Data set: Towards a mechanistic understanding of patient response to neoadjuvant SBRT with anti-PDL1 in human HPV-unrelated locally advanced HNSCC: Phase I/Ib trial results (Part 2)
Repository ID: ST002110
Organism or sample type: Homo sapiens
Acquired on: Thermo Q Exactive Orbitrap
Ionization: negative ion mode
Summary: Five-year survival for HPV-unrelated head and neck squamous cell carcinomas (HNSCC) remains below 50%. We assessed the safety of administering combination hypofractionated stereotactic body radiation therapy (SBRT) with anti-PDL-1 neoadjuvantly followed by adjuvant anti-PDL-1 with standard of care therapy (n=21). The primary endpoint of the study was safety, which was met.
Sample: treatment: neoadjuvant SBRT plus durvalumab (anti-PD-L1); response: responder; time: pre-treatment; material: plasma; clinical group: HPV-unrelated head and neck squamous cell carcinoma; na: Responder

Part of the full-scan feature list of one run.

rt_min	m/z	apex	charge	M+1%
2.27	122.054	2.7e4	-	-
2.27	253.048	2.5e4	-	-
2.28	183.030	1.8e5	-	-
2.28	365.218	1.3e5	-	-
2.28	236.069	1.0e5	-	-
2.28	173.033	9.2e4	-	-
2.28	467.286	9.0e4	-	-
2.28	214.073	8.4e4	-	-
2.28	210.053	8.4e4	-	-
2.28	206.046	8.2e4	-	-
2.28	234.053	7.2e4	-	-
2.28	235.073	6.8e4	-	-
2.28	238.048	6.7e4	-	-
2.28	168.043	6.6e4	-	-
2.28	224.057	6.5e4	-	-
2.28	81.044	6.1e4	-	-
2.28	196.050	5.9e4	-	-
2.28	199.062	5.9e4	-	-
2.28	266.079	5.7e4	-	-
2.28	250.048	5.4e4	-	-
2.28	254.079	5.3e4	-	-
2.28	219.042	5.1e4	-	-
2.28	179.035	4.8e4	-	-
2.28	241.047	4.8e4	-	-
2.28	264.064	4.6e4	-	-
2.28	261.064	4.3e4	-	-
2.28	132.042	4.2e4	-	-
2.28	251.068	4.2e4	-	-
2.28	195.067	4.0e4	-	-
2.28	232.037	3.6e4	-	-
2.28	182.034	3.6e4	-	-
2.28	253.084	3.5e4	-	-
2.28	210.065	3.5e4	-	-
2.28	247.073	3.4e4	-	-
2.28	275.080	3.3e4	-	-
2.28	178.036	3.3e4	-	-
2.28	260.069	3.3e4	-	-
2.28	268.095	2.8e4	-	-
2.28	352.206	2.6e4	-	-
2.28	277.059	2.4e4	-	-
2.28	165.041	1.8e5	-	-
2.28	133.039	1.1e5	-	-
2.28	160.014	1.1e5	-	-
2.28	187.036	8.3e4	-	-
2.28	252.064	7.7e4	-	-
2.28	158.059	6.7e4	-	-
2.28	181.039	4.0e4	-	-
2.28	184.038	3.6e4	-	-
2.28	263.080	3.3e4	-	-
2.28	168.019	3.0e4	-	-
2.28	214.048	2.8e4	-	-
2.28	226.061	2.8e4	-	-
2.28	212.021	2.5e4	-	-
2.28	166.040	2.5e4	-	-
2.28	120.032	1.9e4	-	-
2.29	253.809	4.4e4	-	-
2.30	86.023	2.8e4	-	-
2.31	198.053	4.2e4	-	-
2.32	366.221	3.5e4	-	-
2.33	109.998	8.3e4	-	-
2.33	108.055	8.0e4	-	-
2.33	215.032	7.7e4	-	-
2.33	220.062	4.1e4	-	-
2.33	211.049	3.2e4	-	-
2.33	198.061	2.8e4	-	-
2.33	198.065	2.7e4	-	-
2.33	192.015	2.6e4	-	-
2.33	279.075	2.1e4	-	-
2.33	197.070	2.1e4	-	-
2.33	211.073	1.8e5	-	-
2.33	213.089	1.6e5	-	-
2.33	160.062	1.6e5	-	-
2.33	185.057	1.6e5	-	-
2.33	212.057	1.4e5	-	-
2.33	223.073	1.4e5	-	-
2.33	225.089	1.4e5	-	-
2.33	114.008	1.3e5	-	-
2.33	187.062	1.3e5	-	-
2.33	154.027	1.2e5	-	-
2.33	210.078	1.2e5	-	-
2.33	199.073	1.2e5	-	-
2.33	227.068	1.2e5	-	-
2.33	181.051	1.1e5	-	-
2.33	222.053	1.0e5	-	-
2.33	174.077	1.0e5	-	-
2.33	237.089	9.7e4	-	-
2.33	208.062	9.5e4	-	-
2.33	223.037	8.9e4	-	-
2.33	117.027	8.9e4	-	-
2.33	185.082	8.9e4	-	-
2.33	187.025	8.7e4	-	-
2.33	137.034	8.3e4	-	-
2.33	453.271	7.9e4	-	-
2.33	224.068	7.8e4	-	-
2.33	252.100	7.8e4	-	-
2.33	134.058	7.6e4	-	-
2.33	118.014	7.3e4	-	-
2.33	189.077	7.3e4	-	-
2.33	238.084	7.1e4	-	-
2.33	229.047	6.8e4	-	-
2.33	250.084	6.7e4	-	-
2.33	162.066	6.7e4	-	-
2.33	115.029	6.6e4	-	-
2.33	187.073	6.4e4	-	-
2.33	156.043	5.9e4	-	-
2.33	191.056	5.8e4	-	-
2.33	159.041	5.8e4	-	-
2.33	241.084	5.6e4	-	-
2.33	185.021	5.6e4	-	-
2.33	226.073	5.4e4	-	-
2.33	227.104	5.4e4	-	-
2.33	175.044	5.3e4	-	-
2.33	228.052	5.3e4	-	-
2.33	140.012	5.2e4	-	-
2.33	239.105	5.2e4	-	-
2.33	212.068	5.2e4	-	-
2.33	205.072	5.1e4	-	-
2.33	216.088	5.1e4	-	-
2.33	229.084	4.9e4	-	-
2.33	133.059	4.8e4	-	-
2.33	208.026	4.8e4	-	-
2.33	203.057	4.7e4	-	-
2.33	233.058	4.6e4	-	-
2.33	240.100	4.6e4	-	-
2.33	194.034	4.6e4	-	-
2.33	201.089	4.6e4	-	-
2.33	262.084	4.5e4	-	-
2.33	264.100	4.3e4	-	-
2.33	140.045	4.2e4	-	-
2.33	218.068	4.2e4	-	-
2.33	187.045	4.1e4	-	-
2.33	134.046	4.0e4	-	-
2.33	224.032	3.9e4	-	-
2.33	228.063	3.9e4	-	-
2.33	197.082	3.7e4	-	-
2.33	204.088	3.5e4	-	-
2.33	198.029	3.5e4	-	-
2.33	211.062	3.5e4	-	-
2.33	151.061	3.3e4	-	-
2.33	175.036	3.3e4	-	-
2.33	224.093	3.3e4	-	-
2.33	186.030	3.1e4	-	-
2.33	186.053	3.0e4	-	-
2.33	150.041	3.0e4	-	-
2.33	243.100	3.0e4	-	-
2.33	195.054	2.9e4	-	-
2.33	826.560	2.5e4	-	-
2.33	279.111	2.5e4	-	-
2.33	174.005	2.5e4	-	-
2.33	148.070	2.4e4	-	-
2.33	377.300	2.2e4	-	-
2.34	226.084	4.9e4	-	-
2.34	189.028	3.6e4	-	-
2.34	468.288	3.3e4	-	-
2.34	125.009	2.8e4	-	-
2.35	247.073	2.5e4	-	-
2.35	253.047	2.3e4	-	-
2.35	262.048	2.0e4	-	-
2.37	91.005	2.0e4	-	-
2.37	110.023	1.6e4	-	-
2.38	173.069	1.9e4	-	-
2.38	114.008	9.4e4	-	-
2.38	122.054	2.3e4	-	-
2.38	276.100	2.0e4	-	-
2.39	297.243	5.9e4	-	-
2.39	299.259	4.6e4	-	-
2.39	857.519	4.0e4	-	-
2.39	443.242	3.6e4	-	-
2.39	112.986	2.6e4	-	-
2.39	114.018	1.7e4	-	-
2.39	131.024	2.3e4	-	-
2.39	181.015	1.8e4	-	-
2.41	174.049	2.5e4	-	-
2.41	213.041	2.2e4	-	-
2.41	238.073	2.1e4	-	-
2.41	104.000	1.9e4	-	-
2.41	115.050	1.8e4	-	-
2.42	122.071	1.9e4	-	-
2.42	215.104	2.1e4	-	-
2.42	209.046	2.1e4	-	-
2.42	173.029	2.1e4	-	-
2.42	191.093	2.0e4	-	-
2.43	225.185	9.7e4	-	-
2.43	214.109	1.9e4	-	-
2.43	255.100	1.8e4	-	-
2.44	114.008	6.0e4	-	-
2.44	500.278	4.0e4	-	-
2.44	164.057	2.3e4	-	-
2.44	197.065	2.1e4	-	-
2.44	127.015	2.0e4	-	-
2.44	247.073	1.9e4	-	-
2.47	195.054	1.9e4	-	-
2.47	143.018	1.6e4	-	-
2.48	179.023	1.5e4	-	-
2.48	114.008	5.8e4	-	-
2.48	178.036	1.9e4	-	-
2.48	203.068	1.6e4	-	-
2.48	238.073	1.3e4	-	-
2.49	833.518	2.3e4	-	-
2.49	842.590	2.0e4	-	-
2.49	249.064	1.5e4	-	-
2.49	228.063	1.4e4	-	-
2.51	187.098	1.5e4	-	-
2.52	213.185	1.6e5	-	-
2.52	256.236	1.3e4	-	-
2.52	122.054	1.2e4	-	-
2.54	131.024	1.8e4	-	-
2.54	112.014	1.2e4	-	-
2.54	278.079	1.2e4	-	-
2.55	747.566	1.5e4	-	-
2.55	761.582	1.3e4	-	-
2.55	816.576	7.4e4	1	58
2.55	134.893	7.3e4	-	-
2.55	476.278	5.9e4	-	-
2.55	804.575	5.0e4	1	45
2.55	391.305	4.2e4	-	-
2.55	818.590	4.1e4	1	58
2.55	391.316	4.0e4	-	-
2.55	844.606	3.6e4	-	-
2.55	803.563	3.1e4	-	-
2.55	830.591	3.1e4	-	-
2.55	377.289	3.1e4	-	-
2.55	297.243	2.2e4	-	-
2.55	841.578	2.1e4	-	-
2.55	828.575	2.0e4	-	-
2.55	792.531	1.8e4	-	-
2.55	449.294	1.4e4	-	-
2.55	265.148	1.2e4	-	-
2.56	129.045	1.6e4	-	-
2.56	193.038	1.2e4	-	-
2.57	239.201	2.3e4	-	-
2.57	868.607	1.4e4	-	-
2.58	127.015	1.2e4	-	-
2.59	92.013	1.6e4	-	-
2.59	174.005	1.3e4	-	-
2.59	275.080	1.2e4	-	-
2.59	125.054	1.1e4	-	-
2.60	226.036	1.7e4	-	-
2.60	110.023	1.6e4	-	-
2.60	213.041	1.6e4	-	-
2.60	166.061	1.4e4	-	-
2.60	195.054	1.3e4	-	-
2.60	151.014	1.3e4	-	-
2.60	91.005	1.2e4	-	-
2.60	174.053	1.2e4	-	-
2.60	261.064	1.2e4	-	-
2.60	211.049	1.2e4	-	-
2.60	114.008	5.3e4	-	-
2.60	147.006	1.3e4	-	-
2.60	110.043	1.2e4	-	-
2.61	196.038	1.3e4	-	-
2.61	228.064	1.1e4	-	-
2.61	172.014	9.9e3	-	-
2.62	215.104	1.3e4	-	-
2.62	126.008	1.2e4	-	-
2.62	295.807	1.2e4	-	-
2.62	232.037	1.1e4	-	-
2.63	885.549	1.2e5	1	48
2.63	246.053	1.3e4	-	-
2.63	263.080	1.2e4	-	-
2.63	173.070	1.1e4	-	-
2.64	241.217	1.3e4	-	-
2.66	150.049	9.7e3	-	-
2.66	303.233	1.8e5	-	-
2.66	149.054	9.7e3	-	-
2.68	197.065	9.6e3	-	-
2.68	100.003	1.8e4	-	-
2.68	122.054	1.4e4	-	-
2.68	96.031	1.4e4	-	-
2.68	150.041	1.3e4	-	-
2.68	148.070	1.3e4	-	-
2.68	217.047	1.2e4	-	-
2.68	110.023	1.2e4	-	-
2.68	141.029	1.2e4	-	-
2.68	174.053	1.1e4	-	-
2.68	193.072	9.6e3	-	-
2.69	109.027	1.5e4	-	-
2.71	112.985	1.4e4	-	-
2.71	835.534	1.2e4	-	-
2.71	181.039	1.1e4	-	-
2.72	141.016	1.4e4	-	-
2.72	158.911	1.2e4	-	-
2.73	195.054	1.0e4	-	-
2.75	761.582	2.2e4	-	-
2.75	112.986	2.0e4	-	-
2.75	824.544	1.7e4	-	-
2.75	187.081	1.6e4	-	-
2.75	132.043	1.4e4	-	-
2.75	173.029	1.3e4	-	-
2.75	254.116	1.3e4	-	-
2.75	187.098	1.1e4	-	-
2.76	121.028	2.4e4	-	-
2.76	845.609	1.8e4	-	-
2.76	255.100	1.2e4	-	-
2.77	145.058	1.6e4	-	-
2.77	139.050	1.3e4	-	-
2.77	127.000	1.1e4	-	-
2.77	609.528	8.9e4	1	45
2.77	375.221	6.4e4	-	-
2.77	864.575	2.8e4	1	71
2.77	805.579	1.6e4	-	-
2.77	263.080	1.5e4	-	-
2.77	443.242	1.3e4	-	-
2.77	449.294	1.3e4	-	-
2.77	247.073	1.3e4	-	-
2.77	203.093	1.2e4	-	-
2.77	169.034	1.2e4	-	-
2.77	168.019	1.2e4	-	-
2.78	445.332	5.0e4	-	-
2.78	861.550	3.0e4	1	48
2.78	136.890	2.6e4	-	-
2.78	819.593	1.8e4	-	-
2.78	838.561	1.5e4	-	-
2.78	509.362	1.5e4	-	-
2.78	868.606	1.3e4	-	-
2.78	854.591	1.2e4	-	-
2.78	256.236	1.0e4	-	-
2.78	160.910	1.0e4	-	-
2.78	218.104	9.1e3	-	-
2.80	241.217	1.2e5	-	-
2.82	127.015	1.7e4	-	-
2.82	850.560	2.8e4	-	-
2.82	792.531	1.9e4	-	-
2.82	747.566	1.7e4	-	-
2.82	145.022	1.7e4	-	-
2.82	189.060	1.4e4	-	-
2.82	162.053	1.3e4	-	-
2.82	91.005	1.3e4	-	-
2.82	179.020	1.2e4	-	-
2.82	191.020	1.2e4	-	-
2.82	226.061	1.2e4	-	-
2.83	141.029	1.2e4	-	-
2.83	125.054	1.2e4	-	-
2.84	124.027	1.2e4	-	-
2.85	198.029	1.3e4	-	-
2.87	305.248	6.7e4	-	-
2.87	112.986	2.2e4	-	-
2.87	196.038	1.3e4	-	-
2.88	247.073	1.5e4	-	-
2.88	199.081	1.4e4	-	-
2.88	127.015	1.3e4	-	-
2.89	127.015	1.9e4	-	-
2.89	210.065	1.6e4	-	-
2.90	747.566	1.9e4	-	-
2.90	276.100	1.7e4	-	-
2.90	173.029	1.6e4	-	-
2.90	110.023	1.6e4	-	-
2.90	203.093	1.4e4	-	-
2.90	194.021	1.3e4	-	-
2.90	267.233	1.1e5	-	-
2.91	181.015	1.6e4	-	-
2.92	136.998	1.8e4	-	-
2.93	114.008	8.0e4	-	-
2.93	127.016	1.9e4	-	-
2.93	178.049	1.8e4	-	-
2.93	196.038	1.6e4	-	-
2.93	122.071	1.4e4	-	-
2.94	122.022	1.4e4	-	-
2.94	203.068	1.4e4	-	-
2.95	109.027	1.9e4	-	-
2.95	537.415	4.2e4	-	-
2.96	72.992	1.8e4	-	-
2.97	114.008	9.3e4	-	-
2.97	331.264	5.2e4	-	-
2.97	279.075	2.3e4	-	-
2.97	212.021	2.0e4	-	-
2.97	125.054	1.7e4	-	-
2.97	139.014	1.6e4	-	-
2.97	157.027	2.9e4	-	-
2.97	213.041	2.1e4	-	-
2.97	114.018	1.8e4	-	-
2.97	172.014	1.8e4	-	-
2.98	122.054	1.7e4	-	-
2.99	467.374	3.0e4	-	-
2.99	127.016	2.1e4	-	-
2.99	236.057	1.7e4	-	-
2.99	199.081	1.4e4	-	-
3.01	311.295	5.0e4	-	-
3.01	172.070	3.8e4	-	-
3.01	155.001	3.2e4	-	-
3.01	221.121	2.4e4	-	-
3.01	110.043	2.0e4	-	-
3.01	265.148	1.9e4	-	-
3.01	284.267	1.7e4	-	-
3.01	826.561	1.5e4	-	-
3.02	112.986	2.8e4	-	-
3.02	180.018	1.9e4	-	-
3.02	189.060	1.8e4	-	-
3.02	170.071	1.7e4	-	-
3.02	268.059	1.6e4	-	-
3.03	127.015	1.9e4	-	-
3.03	861.550	1.6e4	-	-
3.04	106.027	3.2e4	-	-
3.04	104.000	2.1e4	-	-
3.04	164.057	2.1e4	-	-
3.04	188.033	2.0e4	-	-
3.04	172.014	1.9e4	-	-
3.04	137.009	1.8e4	-	-
3.04	173.070	1.7e4	-	-
3.04	174.005	1.5e4	-	-
